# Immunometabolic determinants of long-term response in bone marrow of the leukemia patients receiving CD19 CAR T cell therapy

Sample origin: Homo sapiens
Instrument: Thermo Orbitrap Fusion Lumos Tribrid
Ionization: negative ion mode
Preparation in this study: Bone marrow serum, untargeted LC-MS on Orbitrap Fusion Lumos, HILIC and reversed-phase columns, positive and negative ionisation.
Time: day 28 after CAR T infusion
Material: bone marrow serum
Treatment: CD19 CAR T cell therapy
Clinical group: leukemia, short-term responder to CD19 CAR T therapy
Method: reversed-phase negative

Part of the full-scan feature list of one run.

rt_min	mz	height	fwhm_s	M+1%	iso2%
9.62	466.331	5.0e5	18	-	-
9.62	526.996	3.6e5	46	-	-
9.62	545.063	2.8e5	6	-	-
9.63	178.294	4.8e5	8	-	-
9.63	525.037	4.8e5	52	-	-
9.63	567.008	4.1e5	60	-	-
9.63	575.034	3.2e5	21	-	-
9.63	513.055	2.7e5	3	-	-
9.63	342.855	2.7e5	6	-	-
9.63	243.006	2.4e5	7	-	-
9.63	585.038	2.3e5	5	-	-
9.64	551.015	3.9e5	75	-	-
9.64	557.005	3.8e5	52	-	-
9.64	583.021	2.8e5	6	-	-
9.65	512.300	1.2e6	3	-	-
9.65	242.987	6.3e5	67	-	-
9.65	591.028	3.7e5	21	-	-
9.65	563.053	3.5e5	21	-	-
9.65	547.041	3.1e5	36	-	-
9.66	490.995	6.3e5	38	-	-
9.66	719.535	4.8e5	69	-	-
9.66	581.044	4.2e5	57	-	-
9.66	871.551	3.5e5	58	-	-
9.66	565.031	3.5e5	24	-	-
9.66	366.982	3.3e5	3	-	-
9.66	197.003	2.5e5	4	-	-
9.66	589.012	2.2e5	3	-	-
9.67	553.050	3.2e5	5	-	-
9.67	257.003	2.7e5	4	-	-
9.67	559.002	2.4e5	6	-	-
9.67	148.919	2.4e5	5	-	-
9.68	406.122	7.2e5	2	-	-
9.68	502.995	5.2e5	38	-	-
9.68	575.053	3.4e5	71	-	-
9.68	426.983	3.4e5	12	-	-
9.68	529.067	3.2e5	22	-	-
9.68	340.859	3.0e5	6	-	-
9.68	130.993	2.9e5	7	-	-
9.69	762.508	4.4e5	48	-	-
9.69	555.028	4.1e5	92	-	-
9.69	573.037	3.9e5	34	-	-
9.70	545.043	4.7e5	48	-	-
9.70	458.989	4.3e5	52	-	-
9.70	492.993	4.0e5	49	-	-
9.70	313.239	3.4e5	3	-	-
9.70	245.003	2.7e5	7	-	-
9.71	347.163	6.3e5	7	-	-
9.71	583.021	3.6e5	5	-	-
9.72	271.228	4.0e5	3	-	-
9.72	518.990	2.8e5	13	-	-
9.72	261.914	2.7e5	9	-	-
9.72	218.988	2.3e5	8	-	-
9.73	299.223	3.2e5	3	-	-
9.73	414.983	2.8e5	20	-	-
9.73	778.557	2.4e5	8	-	-
9.74	571.021	4.0e5	38	-	-
9.74	609.039	2.7e5	4	-	-
9.75	563.319	1.2e6	7	-	-
9.75	528.264	5.8e5	14	-	-
9.75	390.983	3.3e5	48	-	-
9.75	527.052	3.1e5	3	-	-
9.75	617.025	2.4e5	7	-	-
9.78	283.080	7.7e5	4	-	-
9.78	579.065	3.3e5	4	-	-
9.78	878.590	3.0e5	4	-	-
9.79	592.266	1.2e6	2	-	-
9.79	580.287	4.8e5	3	-	-
9.79	749.574	3.5e5	44	-	-
9.79	584.231	3.3e5	2	-	-
9.79	245.103	2.7e5	5	-	-
9.79	559.002	2.6e5	4	-	-
9.79	591.048	2.4e5	5	-	-
9.81	502.294	7.9e5	5	-	-
9.81	197.003	2.2e5	8	-	-
9.82	450.983	2.7e5	6	-	-
9.82	771.572	2.7e5	9	-	-
9.83	474.964	4.5e5	3	-	-
9.83	553.371	3.8e5	10	-	-
9.83	188.998	2.5e5	12	-	-
9.84	600.204	1.1e6	2	-	-
9.85	371.087	1.2e6	2	-	-
9.85	603.203	7.2e5	2	-	-
9.85	383.280	4.5e5	5	-	-
9.85	607.022	2.6e5	9	-	-
9.85	516.993	2.5e5	4	-	-
9.86	484.986	2.4e5	5	-	-
9.87	579.065	3.5e5	7	-	-
9.87	553.050	2.8e5	6	-	-
9.88	279.233	1.3e6	2	-	-
9.88	579.203	1.0e6	3	-	-
9.88	591.028	3.4e5	43	-	-
9.88	609.038	2.9e5	14	-	-
9.88	436.986	2.4e5	8	-	-
9.88	527.052	2.3e5	4	-	-
9.89	492.346	3.3e5	12	-	-
9.90	481.354	9.5e5	7	32	-
9.90	552.368	9.5e5	13	-	-
9.90	792.533	5.8e5	49	-	-
9.90	327.254	4.0e5	2	-	-
9.90	619.021	2.9e5	5	-	-
9.90	192.989	2.5e5	8	-	-
9.90	455.034	2.5e5	5	-	-
9.92	855.660	4.0e5	57	-	-
9.93	415.217	5.0e5	12	-	-
9.93	874.491	3.9e5	58	-	-
9.94	192.929	8.6e5	74	-	-
9.94	870.548	7.7e5	51	-	-
9.94	773.582	6.1e5	51	-	-
9.94	894.548	3.6e5	42	-	-
9.94	740.524	3.4e5	36	-	-
9.94	872.560	3.2e5	26	-	-
9.94	952.493	3.2e5	5	-	-
9.94	372.143	3.0e5	25	-	-
9.94	129.936	2.9e5	33	-	-
9.94	316.986	2.9e5	37	-	-
9.94	190.928	2.8e5	12	-	-
9.94	375.026	2.2e5	6	-	-
9.94	146.939	2.2e5	4	-	-
9.95	743.543	8.1e5	68	74	-
9.95	768.553	3.6e5	38	-	-
9.95	775.533	3.1e5	24	-	-
9.95	342.983	2.8e5	9	-	-
9.95	173.926	2.5e5	10	-	-
9.95	858.615	2.4e5	8	-	-
9.95	587.035	2.4e5	9	-	-
9.96	245.003	2.5e5	9	-	-
9.97	685.529	4.1e5	45	-	-
9.97	246.981	2.9e5	7	-	-
9.97	504.992	2.5e5	6	-	-
9.97	788.544	2.4e5	4	-	-
9.98	355.111	1.2e6	2	-	-
9.98	313.239	6.4e5	5	-	-
9.99	606.303	6.7e5	5	-	-
9.99	528.287	4.4e5	4	-	-
9.99	878.590	2.8e5	11	-	-
9.99	257.003	2.4e5	12	-	-
10.00	419.302	8.0e5	2	-	-
10.00	610.246	4.1e5	4	-	-
10.00	876.576	4.1e5	51	-	-
10.00	686.247	3.1e5	3	-	-
10.00	860.476	2.9e5	3	-	-
10.00	687.246	2.4e5	3	-	-
10.01	392.838	2.6e5	8	-	-
10.02	448.986	2.3e5	6	-	-
10.03	349.238	4.0e5	5	-	-
10.03	509.345	2.9e5	8	-	-
10.03	541.050	2.7e5	13	-	-
10.03	470.989	2.2e5	8	-	-
10.04	617.025	2.8e5	6	-	-
10.05	251.096	3.3e5	8	-	-
10.05	553.031	3.0e5	5	-	-
10.05	216.989	2.6e5	4	-	-
10.05	877.580	2.4e5	4	-	-
10.05	559.002	2.1e5	6	-	-
10.06	452.279	1.1e6	4	-	-
10.06	481.354	8.8e5	4	-	-
10.06	366.983	2.1e5	5	-	-
10.07	483.369	4.1e5	4	-	-
10.07	639.028	2.2e5	9	-	-
10.08	453.323	4.2e5	2	-	-
10.08	194.924	3.7e5	61	-	-
10.08	547.002	3.2e5	13	-	-
10.09	477.322	3.5e5	3	-	-
10.10	435.146	1.3e6	12	23	-
10.10	516.088	5.0e5	12	-	-
10.11	632.319	4.0e5	3	-	-
10.11	856.662	2.4e5	3	-	-
10.11	661.031	2.4e5	4	-	-
10.11	307.019	2.2e5	6	-	-
10.12	285.126	5.5e5	12	-	-
10.12	515.089	5.4e5	12	-	-
10.12	627.029	2.7e5	4	-	-
10.12	400.987	2.6e5	9	-	-
10.12	516.993	2.3e5	5	-	-
10.13	363.254	6.3e5	3	-	-
10.13	192.989	2.7e5	16	-	-
10.13	205.009	2.6e5	5	-	-
10.13	811.569	2.6e5	8	-	-
10.14	178.299	5.1e5	6	-	-
10.14	514.996	2.6e5	6	-	-
10.14	206.988	2.3e5	5	-	-
10.14	578.302	8.5e5	4	-	-
10.14	660.262	7.5e5	4	36	-
10.14	910.491	7.5e5	4	57	-
10.14	736.262	6.1e5	4	-	-
10.14	1131.664	3.8e5	2	-	-
10.15	656.319	1.2e6	4	37	-
10.15	737.262	6.5e5	4	55	-
10.15	102.934	5.4e5	62	-	-
10.15	257.004	2.8e5	4	-	-
10.16	825.549	4.9e5	61	-	-
10.16	339.254	4.6e5	10	-	-
10.16	389.022	2.9e5	12	-	-
10.17	810.566	5.1e5	61	-	-
10.17	770.571	4.6e5	70	-	-
10.18	609.039	3.3e5	5	-	-
10.18	788.545	2.4e5	7	-	-
10.19	856.607	1.3e6	62	60	19
10.19	832.601	1.1e6	64	34	-
10.19	776.545	1.1e6	71	55	28
10.19	746.555	1.0e6	63	-	-
10.19	806.582	8.6e5	60	-	-
10.19	766.540	8.5e5	57	49	-
10.19	146.923	8.4e5	63	-	-
10.19	824.546	8.4e5	61	-	-
10.19	520.266	7.2e5	2	-	-
10.19	341.857	5.4e5	38	-	-
10.19	687.545	5.0e5	64	-	-
10.19	714.509	4.6e5	46	-	-
10.19	261.914	3.5e5	21	-	-
10.19	391.840	3.3e5	36	-	-
10.19	878.591	3.3e5	22	-	-
10.19	148.939	2.9e5	21	-	-
10.19	531.047	2.7e5	6	-	-
10.19	605.025	2.5e5	4	-	-
10.19	436.986	2.1e5	5	-	-
10.19	495.046	2.0e5	6	-	-
10.20	774.530	6.1e5	47	-	-
10.20	951.491	5.2e5	33	59	-
10.20	342.855	5.1e5	37	-	-
10.20	148.919	3.5e5	43	-	-
10.20	458.990	2.7e5	14	-	-
10.20	375.026	2.4e5	5	-	-
10.20	609.018	2.4e5	6	-	-
10.20	190.994	2.4e5	13	-	-
10.21	502.995	2.7e5	8	-	-
10.21	116.996	2.1e5	3	-	-
10.22	337.100	9.9e5	2	-	-
10.22	340.859	4.1e5	43	-	-
10.22	625.050	3.0e5	5	-	-
10.22	343.853	2.3e5	5	-	-
10.23	392.838	3.8e5	9	-	-
10.23	661.031	2.9e5	26	-	-
10.23	197.003	2.4e5	4	-	-
10.23	216.989	2.3e5	7	-	-
10.24	439.343	7.1e5	2	-	-
10.24	525.056	2.9e5	17	-	-
10.24	154.993	2.7e5	8	-	-
10.27	279.233	8.6e5	6	-	-
10.27	886.491	6.6e5	6	-	-
10.27	734.244	3.0e5	5	-	-
10.27	621.038	2.8e5	21	-	-
10.27	573.037	2.8e5	15	-	-
10.27	608.358	2.5e5	3	-	-
10.28	667.255	5.7e5	6	-	-
10.28	1321.892	5.2e5	5	-	-
10.28	664.257	4.3e5	5	-	-
10.28	735.243	3.2e5	5	-	-
10.28	351.254	3.0e5	10	-	-
10.28	548.999	2.9e5	3	-	-
10.28	617.025	2.9e5	6	-	-
10.28	830.501	2.8e5	3	-	-
10.28	639.028	2.5e5	5	-	-
10.28	364.986	2.4e5	4	-	-
10.28	700.307	2.2e5	3	-	-
10.29	505.258	3.1e5	3	-	-
10.30	466.294	4.8e5	6	-	-
10.30	597.056	3.6e5	41	-	-
10.30	231.005	3.2e5	14	-	-
10.31	435.312	4.7e5	5	-	-
10.31	537.038	2.4e5	8	-	-
10.31	330.982	2.3e5	6	-	-
10.31	366.983	2.0e5	5	-	-
10.33	437.328	3.4e5	10	-	-
10.33	535.401	3.4e5	3	-	-
10.33	265.010	2.8e5	13	-	-
10.34	997.627	6.6e5	3	55	-
10.34	871.552	2.8e5	12	-	-
10.34	194.988	2.5e5	9	-	-
10.34	424.987	2.2e5	13	-	-
10.35	546.282	6.5e5	3	-	-
10.35	581.218	3.6e5	2	-	-
10.35	1087.694	5.4e5	9	55	-
10.35	554.326	3.7e5	3	-	-
10.35	551.015	2.3e5	9	-	-
10.36	479.338	7.0e5	4	-	-
10.36	377.270	3.5e5	2	-	-
10.36	502.996	3.1e5	5	-	-
10.36	148.939	2.9e5	9	-	-
10.36	523.040	2.7e5	11	-	-
10.36	197.003	2.7e5	13	-	-
10.36	307.019	2.5e5	14	-	-
10.36	343.853	2.3e5	6	-	-
10.36	388.986	2.2e5	9	-	-
10.37	147.921	9.1e5	46	-	-
10.37	526.996	2.7e5	4	-	-
10.37	557.005	2.7e5	10	-	-
10.37	685.529	2.7e5	11	-	-
10.37	261.914	2.7e5	9	-	-
10.37	621.038	2.6e5	4	-	-
10.37	206.988	2.4e5	14	-	-
10.37	521.044	2.3e5	8	-	-
10.37	364.986	2.1e5	11	-	-
10.37	548.999	2.0e5	4	-	-
10.38	505.354	7.8e5	3	-	-
10.38	341.197	7.4e5	4	-	-
10.38	319.265	4.4e5	2	-	-
10.38	389.270	4.2e5	13	-	-
10.39	952.494	2.5e5	10	-	-
10.39	717.521	2.3e5	8	-	-
10.39	768.554	2.3e5	10	-	-
10.40	293.179	2.9e5	17	-	-
10.40	874.491	2.5e5	13	-	-
10.40	223.020	2.4e5	10	-	-
10.41	449.043	2.5e5	8	-	-
10.41	503.034	2.2e5	4	-	-
10.42	537.416	9.1e5	2	-	-
10.42	283.264	3.0e5	8	-	-
10.42	410.990	2.4e5	9	-	-
10.42	613.031	2.3e5	4	-	-
10.42	231.087	1.9e5	8	-	-
10.43	607.022	3.1e5	10	-	-
10.44	560.331	2.4e5	8	-	-
10.44	441.036	2.1e5	4	-	-
10.45	636.350	8.8e5	11	33	-
10.45	640.293	5.6e5	18	45	-
10.45	1091.726	3.3e5	7	-	-
10.45	104.929	2.3e5	5	-	-
10.45	526.996	1.9e5	4	-	-
10.46	457.354	7.8e5	2	-	-
10.46	716.294	5.1e5	10	-	-
10.46	717.293	4.7e5	12	65	-
10.46	392.838	3.3e5	9	-	-
10.46	257.004	2.9e5	26	-	-
10.46	894.548	2.5e5	12	-	-
10.46	581.045	2.4e5	5	-	-
10.46	571.002	2.3e5	5	-	-
10.46	573.037	2.2e5	5	-	-
10.46	116.996	2.2e5	8	-	-
10.46	671.287	2.2e5	2	-	-
10.46	950.491	1.9e5	4	-	-
10.47	341.270	8.0e5	4	-	-
10.47	590.347	7.4e5	6	37	-
10.47	547.002	2.5e5	11	-	-
10.48	369.301	5.6e5	5	-	-
10.48	571.371	3.0e5	8	-	-
10.49	558.334	6.7e5	19	-	-
10.49	464.347	4.1e5	21	-	-
10.49	627.029	2.7e5	5	-	-
10.49	205.009	2.6e5	12	-	-
10.50	265.111	2.7e5	11	-	-
10.50	277.010	2.0e5	4	-	-
10.51	545.043	2.8e5	9	-	-
10.51	443.034	2.5e5	6	-	-
10.52	319.264	4.8e5	2	-	-
10.53	425.328	5.2e5	6	-	-
10.53	884.428	5.1e5	3	-	-
10.53	449.043	2.6e5	9	-	-
10.53	375.026	2.5e5	9	-	-
10.53	525.038	2.5e5	3	-	-
10.53	470.034	2.4e5	3	-	-
10.54	826.091	1.1e6	3	51	50
10.54	178.297	9.9e5	10	-	-
10.54	353.270	4.2e5	6	-	-
10.54	591.048	2.8e5	4	-	-
10.54	328.986	2.6e5	7	-	-
10.54	186.999	2.6e5	12	-	-
10.54	503.035	2.1e5	3	-	-
10.55	1122.657	1.1e6	5	83	71
10.55	824.093	9.4e5	3	71	-
10.55	337.100	5.3e5	3	-	-
10.55	1146.657	4.9e5	3	92	82
10.55	1150.686	3.2e5	3	-	-
10.56	325.184	2.6e5	15	-	-
10.57	516.022	8.4e5	6	-	-
10.57	609.039	3.0e5	4	-	-
10.59	193.927	8.7e5	21	-	-
10.59	537.416	4.7e5	12	-	-
10.59	552.331	3.9e5	8	-	-
10.59	212.998	2.5e5	18	-	-
10.59	307.019	2.2e5	3	-	-
10.60	462.300	1.1e6	4	31	-
10.60	825.549	3.2e5	12	-	-
10.60	300.939	3.1e5	10	-	-
10.60	435.312	3.1e5	12	-	-
10.60	547.002	2.5e5	13	-	-
10.60	258.981	2.5e5	8	-	-
10.61	449.328	4.3e5	6	-	-
10.61	571.022	3.0e5	9	-	-
10.61	599.035	3.0e5	9	-	-
10.61	597.056	2.8e5	7	-	-
10.61	412.987	2.6e5	4	-	-
10.61	951.490	2.6e5	5	-	-
10.61	154.993	2.5e5	3	-	-
10.61	715.512	2.2e5	3	-	-
10.62	342.855	3.8e5	12	-	-
10.62	392.838	2.5e5	4	-	-
10.63	856.607	9.1e5	35	-	-
10.63	870.548	5.8e5	33	43	-
10.63	854.587	4.8e5	26	-	-
10.63	744.553	3.9e5	13	-	-
10.63	299.946	3.5e5	11	-	-
10.63	340.860	3.4e5	5	-	-
10.63	194.924	3.2e5	15	-	-
10.63	148.919	2.8e5	9	-	-
10.63	855.660	2.8e5	4	-	-
10.63	173.003	2.5e5	4	-	-
10.63	495.046	2.3e5	5	-	-
10.64	417.302	1.2e6	3	-	-
10.64	395.033	2.5e5	7	-	-
